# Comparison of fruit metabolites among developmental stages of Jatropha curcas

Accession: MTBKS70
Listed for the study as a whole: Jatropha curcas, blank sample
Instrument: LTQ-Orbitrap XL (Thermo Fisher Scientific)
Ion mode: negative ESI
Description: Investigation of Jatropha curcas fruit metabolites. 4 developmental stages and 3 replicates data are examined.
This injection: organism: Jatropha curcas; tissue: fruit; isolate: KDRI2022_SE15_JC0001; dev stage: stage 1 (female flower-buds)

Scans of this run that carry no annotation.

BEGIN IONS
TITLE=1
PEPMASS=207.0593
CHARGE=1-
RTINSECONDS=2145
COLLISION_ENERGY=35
74.057 43
83.893 3
134.065 3
160.887 5
173.066 100
189.087 6
END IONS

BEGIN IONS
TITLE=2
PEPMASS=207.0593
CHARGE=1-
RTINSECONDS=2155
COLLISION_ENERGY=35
74.086 46
134.062 2
161.005 6
163.147 2
173.168 100
189.046 10
END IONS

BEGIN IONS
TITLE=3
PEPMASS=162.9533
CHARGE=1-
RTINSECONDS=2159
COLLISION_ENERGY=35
109.003 5
117.097 4
119.058 16
125.017 100
127.034 59
END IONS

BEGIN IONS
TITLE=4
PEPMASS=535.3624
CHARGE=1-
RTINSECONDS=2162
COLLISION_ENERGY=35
489.317 100
END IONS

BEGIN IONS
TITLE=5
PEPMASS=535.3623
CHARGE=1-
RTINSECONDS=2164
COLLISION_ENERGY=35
489.322 100
END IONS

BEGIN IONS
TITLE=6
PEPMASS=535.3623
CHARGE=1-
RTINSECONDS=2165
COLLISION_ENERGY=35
489.353 100
END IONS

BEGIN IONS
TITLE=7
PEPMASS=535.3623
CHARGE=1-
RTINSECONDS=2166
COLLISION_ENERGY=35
489.196 2
490.308 100
END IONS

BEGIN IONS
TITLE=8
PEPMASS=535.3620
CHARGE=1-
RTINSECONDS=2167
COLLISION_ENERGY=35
489.333 100
END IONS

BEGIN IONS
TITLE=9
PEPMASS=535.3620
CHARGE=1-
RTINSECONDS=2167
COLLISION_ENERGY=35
489.747 17
490.465 100
END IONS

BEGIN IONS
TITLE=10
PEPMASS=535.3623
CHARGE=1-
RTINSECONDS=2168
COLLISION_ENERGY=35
489.371 100
END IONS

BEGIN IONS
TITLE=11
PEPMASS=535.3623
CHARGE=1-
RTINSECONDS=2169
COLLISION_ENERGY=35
489.377 100
490.315 54
490.945 3
END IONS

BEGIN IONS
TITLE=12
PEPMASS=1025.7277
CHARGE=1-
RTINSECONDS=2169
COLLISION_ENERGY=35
488.464 100
655.205 46
717.584 53
807.786 33
832.409 46
END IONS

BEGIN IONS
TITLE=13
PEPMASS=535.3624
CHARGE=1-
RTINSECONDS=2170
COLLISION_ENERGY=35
489.361 100
END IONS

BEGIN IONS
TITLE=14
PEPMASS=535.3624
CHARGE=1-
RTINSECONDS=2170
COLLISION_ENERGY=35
489.339 100
490.329 30
END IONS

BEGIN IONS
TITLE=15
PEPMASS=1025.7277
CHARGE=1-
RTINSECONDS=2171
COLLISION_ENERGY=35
967.486 45
981.783 89
1007.707 100
END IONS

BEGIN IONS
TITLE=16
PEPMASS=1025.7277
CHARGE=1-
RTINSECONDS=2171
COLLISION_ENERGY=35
787.925 28
904.086 24
904.772 20
952.779 51
954.207 100
1008.310 38
END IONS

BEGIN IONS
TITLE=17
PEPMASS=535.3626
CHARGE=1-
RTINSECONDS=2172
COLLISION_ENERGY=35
489.295 100
END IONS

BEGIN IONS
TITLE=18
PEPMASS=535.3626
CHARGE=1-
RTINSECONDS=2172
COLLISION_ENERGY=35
489.440 100
490.458 96
END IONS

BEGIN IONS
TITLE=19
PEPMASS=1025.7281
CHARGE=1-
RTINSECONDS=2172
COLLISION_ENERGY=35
905.873 35
909.431 67
941.264 63
981.594 72
990.003 68
1007.245 100
END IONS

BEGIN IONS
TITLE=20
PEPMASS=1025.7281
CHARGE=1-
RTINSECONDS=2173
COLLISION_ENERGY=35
816.007 40
968.644 100
1010.899 74
END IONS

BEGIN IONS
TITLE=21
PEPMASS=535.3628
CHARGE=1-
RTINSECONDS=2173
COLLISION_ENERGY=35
489.346 100
END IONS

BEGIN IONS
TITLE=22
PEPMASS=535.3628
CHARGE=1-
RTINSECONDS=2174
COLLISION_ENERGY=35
489.344 100
490.329 16
END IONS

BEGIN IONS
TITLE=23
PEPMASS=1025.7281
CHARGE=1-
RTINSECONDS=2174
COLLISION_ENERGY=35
398.480 28
411.179 30
621.587 30
626.506 28
695.448 100
1005.708 33
END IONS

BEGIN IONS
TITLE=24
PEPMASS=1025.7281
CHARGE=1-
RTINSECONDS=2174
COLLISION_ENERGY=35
623.508 42
754.565 31
870.474 67
889.471 31
907.610 38
916.441 38
982.167 25
1008.341 100
1008.995 77
END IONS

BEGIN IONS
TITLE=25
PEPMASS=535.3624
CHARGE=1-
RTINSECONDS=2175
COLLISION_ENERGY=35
489.315 100
END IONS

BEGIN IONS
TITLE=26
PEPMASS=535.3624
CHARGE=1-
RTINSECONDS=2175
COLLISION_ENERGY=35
489.436 70
490.384 100
END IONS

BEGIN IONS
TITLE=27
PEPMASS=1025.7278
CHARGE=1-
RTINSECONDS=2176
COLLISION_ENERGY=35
676.222 51
711.520 72
799.150 96
811.183 72
855.305 56
902.607 100
1005.634 84
1007.775 63
END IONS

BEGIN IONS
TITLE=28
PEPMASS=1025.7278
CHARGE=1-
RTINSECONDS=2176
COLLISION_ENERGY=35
306.219 21
349.866 50
747.185 41
827.689 25
968.260 100
982.647 25
END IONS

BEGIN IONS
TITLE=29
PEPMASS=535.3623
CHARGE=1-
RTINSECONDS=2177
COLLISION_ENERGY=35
489.382 100
END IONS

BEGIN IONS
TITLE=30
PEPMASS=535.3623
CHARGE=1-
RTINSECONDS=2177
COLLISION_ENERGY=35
489.291 50
490.395 100
END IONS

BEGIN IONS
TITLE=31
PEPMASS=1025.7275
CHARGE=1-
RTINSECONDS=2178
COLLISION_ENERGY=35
304.294 100
348.051 89
348.942 86
392.255 37
398.296 40
588.200 28
594.208 60
625.383 28
654.260 38
675.910 34
762.347 31
910.218 31
936.674 20
981.308 32
END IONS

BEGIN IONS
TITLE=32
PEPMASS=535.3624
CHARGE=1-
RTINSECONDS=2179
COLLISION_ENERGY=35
489.359 100
END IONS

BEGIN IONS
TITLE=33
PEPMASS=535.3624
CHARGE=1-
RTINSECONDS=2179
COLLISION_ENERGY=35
490.393 100
END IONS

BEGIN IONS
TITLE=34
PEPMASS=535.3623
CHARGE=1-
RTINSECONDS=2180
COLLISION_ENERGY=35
489.353 100
END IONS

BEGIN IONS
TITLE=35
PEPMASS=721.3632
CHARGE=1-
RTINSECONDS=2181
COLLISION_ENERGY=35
397.194 11
415.206 2
674.949 100
END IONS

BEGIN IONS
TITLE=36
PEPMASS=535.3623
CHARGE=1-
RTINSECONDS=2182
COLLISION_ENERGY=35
490.297 100
492.394 3
END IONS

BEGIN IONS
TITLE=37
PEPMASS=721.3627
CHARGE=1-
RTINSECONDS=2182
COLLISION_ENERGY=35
397.085 10
674.973 100
END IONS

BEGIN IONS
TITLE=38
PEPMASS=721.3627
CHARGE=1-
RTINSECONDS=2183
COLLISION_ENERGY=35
397.210 4
674.966 100
676.073 5
END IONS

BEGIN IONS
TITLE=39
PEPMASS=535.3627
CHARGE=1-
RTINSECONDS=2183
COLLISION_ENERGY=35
489.287 100
END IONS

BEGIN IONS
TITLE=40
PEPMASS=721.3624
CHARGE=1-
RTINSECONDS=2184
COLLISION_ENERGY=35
397.199 9
674.997 100
END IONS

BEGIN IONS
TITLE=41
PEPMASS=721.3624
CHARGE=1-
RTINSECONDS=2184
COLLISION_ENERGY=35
397.048 4
674.359 7
675.014 100
END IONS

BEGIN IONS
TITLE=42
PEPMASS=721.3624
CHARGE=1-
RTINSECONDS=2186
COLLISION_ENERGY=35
397.100 10
674.992 100
END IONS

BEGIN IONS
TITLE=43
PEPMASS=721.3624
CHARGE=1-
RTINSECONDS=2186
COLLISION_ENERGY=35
397.119 2
674.940 100
END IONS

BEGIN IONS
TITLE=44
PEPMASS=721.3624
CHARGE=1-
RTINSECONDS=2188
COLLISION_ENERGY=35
397.183 10
674.954 100
END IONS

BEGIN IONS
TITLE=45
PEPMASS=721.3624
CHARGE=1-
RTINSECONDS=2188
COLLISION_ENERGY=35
397.142 4
674.371 8
675.048 100
676.165 15
END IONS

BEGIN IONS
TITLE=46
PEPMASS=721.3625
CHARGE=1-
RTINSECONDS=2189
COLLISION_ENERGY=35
397.107 12
415.216 2
674.415 13
675.044 100
END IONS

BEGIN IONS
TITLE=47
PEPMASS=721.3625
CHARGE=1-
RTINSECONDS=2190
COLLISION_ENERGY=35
393.215 3
396.994 6
398.157 2
674.351 6
675.042 69
676.049 100
703.376 3
END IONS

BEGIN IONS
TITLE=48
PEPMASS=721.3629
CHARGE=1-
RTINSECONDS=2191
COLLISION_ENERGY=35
397.104 11
674.410 11
675.049 100
END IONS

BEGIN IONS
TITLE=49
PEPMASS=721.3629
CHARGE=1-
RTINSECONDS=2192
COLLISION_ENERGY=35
393.271 14
397.266 4
398.283 2
675.224 14
676.009 100
703.409 11
END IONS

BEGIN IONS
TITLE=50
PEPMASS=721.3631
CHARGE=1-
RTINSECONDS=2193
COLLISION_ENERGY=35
397.083 8
675.023 100
END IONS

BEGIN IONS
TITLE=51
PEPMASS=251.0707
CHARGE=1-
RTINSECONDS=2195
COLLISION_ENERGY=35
149.120 16
207.084 93
208.200 71
209.161 18
222.149 81
223.138 100
END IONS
